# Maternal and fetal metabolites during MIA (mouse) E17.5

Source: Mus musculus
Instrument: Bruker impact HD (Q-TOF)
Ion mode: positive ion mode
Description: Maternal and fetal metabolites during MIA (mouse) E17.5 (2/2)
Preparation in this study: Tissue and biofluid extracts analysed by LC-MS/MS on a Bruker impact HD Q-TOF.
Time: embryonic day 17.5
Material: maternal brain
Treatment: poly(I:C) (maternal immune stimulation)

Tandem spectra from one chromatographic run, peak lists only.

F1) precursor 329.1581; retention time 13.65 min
Ion m/z | I
80.950 | 78
90.957 | 59
118.974 | 75
162.995 | 45
218.929 | 78
223.868 | 56
229.894 | 56
232.893 | 82
245.888 | 56
255.917 | 78
263.883 | 54
283.158 | 118
284.268 | 59
288.907 | 71
304.920 | 82
306.884 | 75
327.258 | 52
329.155 | 1000

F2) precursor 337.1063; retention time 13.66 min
Ion m/z | I
117.961 | 54
135.005 | 47
137.088 | 47
139.150 | 61
179.087 | 47
216.918 | 45
224.979 | 56
229.922 | 54
249.145 | 42
265.093 | 94
280.226 | 56
291.255 | 92
297.115 | 42
301.146 | 52
321.005 | 66
335.103 | 54
335.227 | 115
337.108 | 1000

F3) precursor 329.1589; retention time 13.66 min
Ion m/z | I
135.000 | 49
138.054 | 52
158.966 | 162
162.905 | 75
187.038 | 63
190.135 | 75
213.090 | 73
225.121 | 75
234.907 | 54
237.897 | 54
247.909 | 66
263.892 | 59
283.150 | 63
283.899 | 52
293.213 | 59
310.311 | 54
324.896 | 68
329.158 | 1000

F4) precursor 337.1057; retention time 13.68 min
Ion m/z | I
135.002 | 61
140.958 | 49
148.938 | 67
169.005 | 75
179.065 | 64
190.902 | 78
193.084 | 67
244.842 | 52
280.296 | 55
296.146 | 35
335.224 | 168
337.107 | 1000

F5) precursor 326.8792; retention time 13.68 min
Ion m/z | I
80.947 | 208
102.077 | 198
123.084 | 406
132.991 | 356
134.999 | 257
158.961 | 1000
192.868 | 218
233.901 | 287
251.906 | 267
256.966 | 248
261.055 | 238
261.895 | 525
263.890 | 386
279.897 | 198
281.012 | 307
283.157 | 257
286.914 | 198
325.130 | 228

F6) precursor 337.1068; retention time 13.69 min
Ion m/z | I
82.944 | 49
90.977 | 28
135.003 | 78
140.965 | 38
158.979 | 33
167.922 | 34
190.896 | 30
219.087 | 49
241.728 | 44
270.983 | 188
291.095 | 38
292.257 | 41
296.299 | 27
334.964 | 50
335.096 | 56
335.149 | 63
335.218 | 121
337.104 | 1000

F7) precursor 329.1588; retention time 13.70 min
Ion m/z | I
90.973 | 72
92.060 | 102
109.105 | 56
134.999 | 118
158.963 | 59
159.964 | 59
190.903 | 104
212.880 | 51
214.013 | 99
237.899 | 67
239.876 | 112
263.883 | 64
273.235 | 83
280.909 | 75
282.279 | 59
283.154 | 94
293.289 | 48
329.159 | 1000

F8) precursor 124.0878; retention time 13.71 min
Ion m/z | I
83.030 | 16
97.075 | 18
115.963 | 25
124.088 | 1000

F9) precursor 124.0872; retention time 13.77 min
Ion m/z | I
83.059 | 12
124.087 | 1000

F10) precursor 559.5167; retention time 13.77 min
Ion m/z | I
87.051 | 28
107.967 | 44
115.076 | 19
115.953 | 22
145.090 | 32
216.925 | 27
226.953 | 66
229.006 | 29
237.059 | 32
264.990 | 26
271.973 | 22
457.743 | 25
469.351 | 22
514.126 | 28
515.330 | 55
545.357 | 22
556.376 | 44
559.519 | 1000

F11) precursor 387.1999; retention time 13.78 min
Ion m/z | I
80.943 | 32
90.978 | 38
135.005 | 38
166.895 | 26
216.920 | 86
217.070 | 51
218.915 | 35
263.197 | 28
283.159 | 25
287.146 | 47
322.243 | 28
338.846 | 26
342.213 | 40
349.267 | 23
369.201 | 41
385.210 | 75
385.259 | 428
387.198 | 1000

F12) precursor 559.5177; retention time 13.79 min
Ion m/z | I
134.994 | 21
179.113 | 21
218.925 | 18
226.955 | 55
241.044 | 30
246.043 | 23
275.007 | 21
306.973 | 20
389.956 | 18
471.322 | 20
473.277 | 27
515.318 | 75
532.613 | 24
552.265 | 25
556.348 | 59
556.565 | 20
556.884 | 35
559.516 | 1000

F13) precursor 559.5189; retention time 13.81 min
Ion m/z | I
89.055 | 21
158.964 | 18
184.887 | 21
233.190 | 18
252.867 | 19
255.997 | 31
267.182 | 21
322.972 | 19
371.164 | 17
391.010 | 17
429.027 | 17
431.243 | 17
457.282 | 24
514.976 | 17
515.319 | 44
522.562 | 17
556.374 | 46
559.517 | 1000

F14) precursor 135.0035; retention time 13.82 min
Ion m/z | I
115.961 | 69
117.960 | 121
121.094 | 73
135.004 | 1000

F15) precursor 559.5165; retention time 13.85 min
Ion m/z | I
204.107 | 19
245.098 | 27
273.113 | 19
335.228 | 24
344.400 | 27
384.377 | 24
423.102 | 24
433.891 | 19
493.178 | 36
498.996 | 19
515.318 | 34
521.015 | 26
523.009 | 20
549.943 | 19
556.354 | 27
557.166 | 23
557.389 | 29
559.517 | 1000

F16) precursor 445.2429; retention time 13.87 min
Ion m/z | I
90.977 | 29
121.100 | 41
133.973 | 31
135.003 | 47
158.966 | 34
161.065 | 33
261.240 | 31
326.160 | 30
341.329 | 47
353.061 | 33
358.225 | 39
372.298 | 33
385.091 | 30
399.230 | 99
401.224 | 34
443.295 | 123
443.336 | 106
445.241 | 1000

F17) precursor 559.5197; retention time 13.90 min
Ion m/z | I
135.000 | 18
218.916 | 23
235.160 | 20
261.168 | 20
349.270 | 20
397.098 | 21
399.242 | 31
457.273 | 23
515.321 | 25
529.632 | 30
549.012 | 23
556.371 | 24
556.427 | 21
556.897 | 29
557.371 | 28
557.820 | 17
557.898 | 20
559.516 | 1000

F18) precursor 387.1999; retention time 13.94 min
Ion m/z | I
80.947 | 147
87.057 | 58
89.047 | 46
90.980 | 129
184.895 | 96
216.916 | 52
341.194 | 169
342.200 | 66
343.858 | 63
347.024 | 46
347.340 | 52
349.280 | 46
370.315 | 44
383.297 | 41
385.188 | 85
385.259 | 518
385.294 | 118
387.200 | 1000

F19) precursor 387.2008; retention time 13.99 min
Ion m/z | I
80.947 | 42
97.102 | 44
132.987 | 40
161.006 | 38
177.115 | 38
208.911 | 44
216.924 | 148
218.933 | 38
283.153 | 90
318.983 | 46
319.274 | 65
331.995 | 96
363.776 | 42
365.679 | 56
385.180 | 67
385.259 | 466
385.304 | 136
387.202 | 1000

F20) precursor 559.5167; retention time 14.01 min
Ion m/z | I
81.031 | 23
87.043 | 33
115.965 | 25
226.954 | 44
228.034 | 25
258.930 | 27
282.274 | 44
284.274 | 23
309.319 | 24
310.320 | 53
369.227 | 23
415.232 | 33
496.318 | 31
505.291 | 25
541.951 | 24
556.379 | 39
557.391 | 60
559.517 | 1000

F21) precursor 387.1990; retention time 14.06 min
Ion m/z | I
80.946 | 157
101.069 | 69
189.069 | 34
206.892 | 47
216.927 | 61
220.023 | 54
283.078 | 29
324.336 | 59
328.316 | 44
341.201 | 61
351.244 | 76
385.137 | 47
385.194 | 44
385.257 | 549
387.198 | 1000

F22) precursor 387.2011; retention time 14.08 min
Ion m/z | I
80.946 | 39
82.945 | 41
90.976 | 135
176.029 | 45
181.015 | 53
216.928 | 39
218.925 | 46
242.007 | 50
252.060 | 45
260.951 | 43
295.181 | 38
339.356 | 46
341.199 | 60
342.193 | 33
371.207 | 33
384.992 | 45
385.261 | 410
387.202 | 1000

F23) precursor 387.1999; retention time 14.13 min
Ion m/z | I
82.945 | 49
90.976 | 61
160.040 | 43
176.046 | 45
182.936 | 47
216.927 | 51
232.996 | 47
258.980 | 47
260.927 | 53
273.036 | 39
297.163 | 55
306.141 | 69
317.323 | 59
341.197 | 181
385.164 | 47
385.259 | 442
385.297 | 153
387.202 | 1000

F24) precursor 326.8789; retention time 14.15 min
Ion m/z | I
82.946 | 250
90.978 | 370
135.005 | 670
158.967 | 530
216.001 | 250
217.003 | 250
230.900 | 360
235.900 | 220
260.960 | 340
262.891 | 230
263.892 | 610
264.886 | 300
279.907 | 1000
280.878 | 270
284.149 | 220
310.205 | 250
325.190 | 250
325.323 | 310

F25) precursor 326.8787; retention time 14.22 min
Ion m/z | I
90.976 | 1000
149.007 | 237
158.968 | 724
180.143 | 151
220.873 | 178
221.874 | 197
230.896 | 145
233.904 | 151
243.884 | 171
246.916 | 138
251.917 | 217
260.809 | 145
261.895 | 434
262.897 | 335
279.903 | 309
281.901 | 151
286.106 | 164
324.029 | 138

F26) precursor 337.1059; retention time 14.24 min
Ion m/z | I
80.949 | 97
87.045 | 128
97.037 | 81
134.999 | 101
174.099 | 66
179.093 | 89
196.163 | 93
197.084 | 105
218.926 | 70
226.960 | 81
274.141 | 93
277.173 | 101
279.194 | 101
309.154 | 97
319.189 | 120
335.205 | 78
335.223 | 70
337.109 | 1000

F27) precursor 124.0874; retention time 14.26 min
Ion m/z | I
83.942 | 14
124.088 | 1000

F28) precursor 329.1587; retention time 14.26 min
Ion m/z | I
80.942 | 59
90.968 | 62
135.008 | 57
136.042 | 69
158.969 | 211
191.906 | 50
195.011 | 57
211.105 | 100
214.981 | 71
232.874 | 57
261.139 | 52
263.866 | 64
280.900 | 57
286.249 | 55
287.103 | 73
310.199 | 66
327.040 | 73
329.158 | 1000

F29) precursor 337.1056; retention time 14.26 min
Ion m/z | I
82.945 | 99
135.003 | 217
184.891 | 87
207.987 | 65
227.134 | 80
265.141 | 91
270.945 | 72
270.981 | 99
292.255 | 76
295.161 | 68
314.855 | 84
322.278 | 80
333.988 | 76
335.173 | 95
335.203 | 179
335.231 | 247
337.101 | 1000

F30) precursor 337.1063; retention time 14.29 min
Ion m/z | I
80.948 | 141
103.094 | 125
107.967 | 121
117.962 | 77
134.984 | 101
158.969 | 109
169.984 | 93
192.140 | 137
196.058 | 113
206.037 | 97
221.095 | 85
226.089 | 93
235.087 | 117
235.163 | 93
295.192 | 89
318.966 | 81
335.194 | 101
337.105 | 1000

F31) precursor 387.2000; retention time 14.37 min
Ion m/z | I
82.946 | 55
123.043 | 73
135.009 | 88
150.909 | 90
201.042 | 58
218.918 | 88
243.023 | 60
252.947 | 63
283.143 | 68
334.766 | 60
341.197 | 178
343.962 | 60
349.280 | 75
357.366 | 111
385.184 | 73
385.222 | 53
385.278 | 261
387.200 | 1000

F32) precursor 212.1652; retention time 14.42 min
Ion m/z | I
90.979 | 185
130.033 | 98
130.089 | 919
130.146 | 150
170.186 | 173
171.201 | 162
212.167 | 1000

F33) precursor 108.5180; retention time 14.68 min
Ion m/z | I
86.029 | 197
87.004 | 259
97.000 | 175
97.951 | 101
98.015 | 1000
106.015 | 579
107.003 | 154

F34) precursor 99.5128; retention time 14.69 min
Ion m/z | I
74.942 | 28
79.000 | 37
83.997 | 38
88.005 | 220
88.939 | 30
89.002 | 24
96.008 | 22
97.010 | 1000
98.007 | 141

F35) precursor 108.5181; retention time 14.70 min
Ion m/z | I
77.997 | 58
84.002 | 83
86.952 | 62
87.005 | 896
88.005 | 81
96.010 | 877
96.912 | 88
97.011 | 157
98.014 | 1000
100.002 | 65
100.023 | 130
104.020 | 67
105.016 | 231
106.011 | 102

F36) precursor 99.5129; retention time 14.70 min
Ion m/z | I
78.004 | 57
84.000 | 38
87.006 | 267
88.005 | 209
88.957 | 35
94.944 | 32
96.010 | 271
96.048 | 44
97.010 | 1000
97.982 | 31
98.009 | 222

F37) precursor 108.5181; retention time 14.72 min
Ion m/z | I
77.999 | 189
86.008 | 145
86.974 | 39
87.004 | 610
88.006 | 64
89.014 | 66
90.946 | 79
95.013 | 58
96.011 | 1000
96.118 | 30
96.930 | 38
97.014 | 87
98.013 | 324
99.013 | 61
99.949 | 49
104.034 | 34
105.014 | 165
106.016 | 135

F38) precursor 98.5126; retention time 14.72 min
Ion m/z | I
74.934 | 46
77.978 | 45
79.000 | 95
84.000 | 45
86.005 | 59
86.089 | 50
87.004 | 626
87.057 | 38
88.005 | 298
88.025 | 81
89.001 | 79
95.011 | 52
96.010 | 701
96.037 | 34
97.010 | 1000

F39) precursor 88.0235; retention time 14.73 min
Ion m/z | I
78.002 | 308
86.007 | 1000

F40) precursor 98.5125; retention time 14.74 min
Ion m/z | I
77.998 | 57
79.019 | 34
86.009 | 62
87.004 | 970
87.032 | 30
88.004 | 120
88.025 | 52
90.004 | 34
90.947 | 65
95.011 | 149
96.009 | 1000
96.030 | 27
97.011 | 424

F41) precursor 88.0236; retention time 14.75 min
Ion m/z | I
77.998 | 187
85.942 | 123
86.009 | 1000

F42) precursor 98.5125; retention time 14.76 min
Ion m/z | I
77.996 | 48
86.006 | 60
86.924 | 32
87.004 | 1000
87.054 | 25
88.006 | 113
88.023 | 29
89.939 | 33
90.948 | 62
92.948 | 24
96.010 | 932
97.011 | 177

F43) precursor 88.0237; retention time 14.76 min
Ion m/z | I
77.001 | 127
77.995 | 109
78.998 | 113
86.006 | 1000

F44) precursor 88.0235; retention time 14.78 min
Ion m/z | I
78.000 | 776
79.963 | 289
85.005 | 368
85.093 | 237
85.989 | 473
86.006 | 1000

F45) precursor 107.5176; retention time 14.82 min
Ion m/z | I
77.001 | 209
78.000 | 83
78.995 | 79
86.008 | 439
87.002 | 356
95.013 | 1000
96.028 | 115
97.006 | 90
98.014 | 122
104.018 | 151

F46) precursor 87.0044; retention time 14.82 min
Ion m/z | I
77.000 | 96
81.013 | 219
84.016 | 212
87.003 | 1000

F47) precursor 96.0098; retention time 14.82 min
Ion m/z | I
86.008 | 765
87.006 | 1000
88.952 | 206
89.949 | 245
96.012 | 814

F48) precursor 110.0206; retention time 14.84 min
Ion m/z | I
77.998 | 71
86.007 | 69
87.005 | 1000
88.005 | 31
90.949 | 24
95.012 | 46
96.010 | 872
97.011 | 28
98.014 | 212
99.014 | 318
99.949 | 34
105.013 | 66
106.014 | 21
107.019 | 28
108.019 | 55

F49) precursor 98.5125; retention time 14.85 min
Ion m/z | I
78.000 | 47
86.008 | 64
87.004 | 865
90.947 | 61
96.010 | 1000
97.008 | 54

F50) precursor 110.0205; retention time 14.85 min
Ion m/z | I
77.999 | 64
86.007 | 54
87.004 | 1000
95.010 | 46
96.010 | 748
97.011 | 25
98.014 | 224
99.013 | 382
99.948 | 41
105.015 | 118
106.016 | 29
107.020 | 22
108.019 | 69
110.021 | 26

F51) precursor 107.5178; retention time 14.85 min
Ion m/z | I
84.109 | 229
86.008 | 1000
87.005 | 435
95.014 | 939
96.011 | 679
96.069 | 183
97.953 | 153
98.014 | 771
104.019 | 198

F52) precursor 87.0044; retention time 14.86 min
Ion m/z | I
85.008 | 369
87.006 | 1000

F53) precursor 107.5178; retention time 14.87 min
Ion m/z | I
75.009 | 148
77.005 | 243
86.005 | 367
87.005 | 361
88.953 | 124
93.021 | 485
95.014 | 1000
96.010 | 444
97.952 | 302
97.991 | 154
98.017 | 645
98.937 | 160
104.039 | 160

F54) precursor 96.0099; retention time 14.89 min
Ion m/z | I
86.006 | 982
93.018 | 607
94.008 | 1000
96.013 | 643

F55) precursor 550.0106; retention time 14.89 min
Ion m/z | I
95.013 | 42
115.962 | 136
133.972 | 167
184.953 | 44
202.966 | 38
247.935 | 44
470.987 | 39
517.987 | 79
526.003 | 52
526.514 | 52
526.996 | 1000
527.498 | 216
527.887 | 42
527.994 | 85
535.991 | 57
537.004 | 86
538.501 | 57
539.004 | 84

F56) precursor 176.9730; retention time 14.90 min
Ion m/z | I
88.953 | 119
114.971 | 147
115.967 | 147
117.935 | 135
124.970 | 110
128.950 | 122
135.944 | 128
138.980 | 122
146.964 | 125
149.019 | 223
151.979 | 110
153.967 | 287
158.966 | 318
159.975 | 128
162.975 | 101
167.024 | 174
172.989 | 95
176.975 | 1000

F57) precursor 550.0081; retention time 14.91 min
Ion m/z | I
115.958 | 135
133.971 | 231
247.935 | 52
307.848 | 38
339.942 | 50
378.381 | 39
525.987 | 70
526.147 | 40
526.510 | 82
526.994 | 1000
527.495 | 256
527.999 | 71
528.498 | 45
536.992 | 115
538.008 | 51
538.501 | 94
538.995 | 56
545.955 | 58

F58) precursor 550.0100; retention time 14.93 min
Ion m/z | I
115.962 | 263
131.975 | 50
133.971 | 251
134.972 | 64
247.935 | 72
320.918 | 54
342.918 | 65
366.008 | 52
526.002 | 114
526.506 | 71
526.991 | 1000
527.495 | 243
528.001 | 85
537.002 | 114
537.503 | 64
537.995 | 104
538.508 | 133
538.987 | 66

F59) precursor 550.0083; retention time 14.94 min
Ion m/z | I
95.011 | 43
113.966 | 52
115.962 | 137
133.971 | 237
259.935 | 47
339.949 | 44
418.790 | 44
481.814 | 44
515.484 | 51
526.013 | 54
526.501 | 42
526.994 | 1000
527.495 | 231
527.995 | 182
536.998 | 50
537.996 | 63
538.502 | 114
539.507 | 44

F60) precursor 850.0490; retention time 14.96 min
Ion m/z | I
245.940 | 96
254.970 | 81
319.932 | 102
359.944 | 81
431.946 | 210
451.959 | 160
523.955 | 131
543.961 | 183
563.963 | 134
583.971 | 122
635.965 | 81
655.979 | 88
675.974 | 316
693.934 | 81
695.989 | 74
807.996 | 1000
808.996 | 263
850.046 | 679

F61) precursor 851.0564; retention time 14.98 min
Ion m/z | I
266.924 | 109
287.980 | 109
297.935 | 115
319.933 | 104
320.931 | 99
337.948 | 104
381.969 | 102
480.013 | 122
543.962 | 102
563.967 | 250
655.977 | 255
675.984 | 305
694.985 | 154
798.601 | 104
807.934 | 109
808.001 | 1000
808.992 | 206
851.052 | 135

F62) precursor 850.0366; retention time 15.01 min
Ion m/z | I
175.991 | 102
291.937 | 80
299.929 | 106
339.940 | 82
368.981 | 80
451.956 | 80
471.967 | 70
543.966 | 162
563.974 | 78
565.001 | 66
583.964 | 74
635.946 | 80
655.974 | 102
675.988 | 445
676.965 | 72
695.990 | 140
807.997 | 1000
809.003 | 222
